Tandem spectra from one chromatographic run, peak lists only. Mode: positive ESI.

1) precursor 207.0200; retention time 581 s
(115.964 100) (116.973 4)
(133.975 34) (156.991 11)
(165.113 3) (165.991 8)
(184.001 13) (207.017 2)

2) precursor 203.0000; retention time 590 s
(54.918 40) (79.930 49)
(111.968 52) (119.957 100)
(121.075 51) (161.082 92)
(161.107 49) (162.065 42)
(162.102 85) (165.824 43)
(175.097 73) (186.076 50)

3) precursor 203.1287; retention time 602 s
(121.044 8) (121.076 22)
(122.071 10) (146.071 8)
(161.082 8) (161.107 9)
(162.065 7) (162.103 35)
(163.086 9) (163.098 12)
(186.103 14) (187.097 12)
(194.217 6) (203.131 100)

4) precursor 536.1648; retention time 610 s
(73.047 9) (91.057 20)
(149.045 19) (167.055 43)
(225.044 7) (239.094 10)
(281.050 13) (283.030 4)
(299.061 100) (300.062 12)
(344.977 11) (345.977 3)
(359.028 7) (415.036 12)

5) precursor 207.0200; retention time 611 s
(115.964 100) (116.973 4)
(133.975 35) (156.991 10)
(165.114 4) (165.991 7)
(184.001 14) (207.018 3)

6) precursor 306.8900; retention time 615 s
(57.070 4) (64.978 5)
(68.998 3) (71.926 3)
(90.977 100) (97.101 4)
(118.092 4) (167.993 18)
(170.030 17)

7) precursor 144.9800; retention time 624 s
(62.929 16) (103.956 11)
(121.966 100) (144.982 13)

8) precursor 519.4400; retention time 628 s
(57.070 7) (90.976 6)
(177.054 59) (341.263 6)
(396.307 5) (519.437 100)

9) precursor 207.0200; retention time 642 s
(115.964 100) (116.973 4)
(133.975 34) (156.991 9)
(165.113 5) (165.991 6)
(184.001 12) (207.017 2)

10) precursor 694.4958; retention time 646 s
(57.070 23) (247.913 4)
(322.836 4) (327.077 9)
(374.453 4) (383.141 50)
(439.202 67) (495.264 100)
(496.272 18) (551.331 40)
(552.327 6) (607.392 22)
(608.392 6) (663.455 7)

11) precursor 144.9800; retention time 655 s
(62.929 16) (103.955 11)
(121.966 100) (144.982 13)

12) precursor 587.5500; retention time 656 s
(53.032 5) (64.977 11)
(102.020 6) (149.126 7)
(249.177 8) (284.964 7)
(293.338 8) (406.134 9)
(498.107 9) (587.549 100)

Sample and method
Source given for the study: food fermentation metagenome
Acquired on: Q Exactive
Preparation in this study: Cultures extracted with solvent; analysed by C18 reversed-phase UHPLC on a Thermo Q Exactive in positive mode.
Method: C18 RP-UHPLC positive, Q Exactive
Dataset: cheese cultures - Jan 2018
Repository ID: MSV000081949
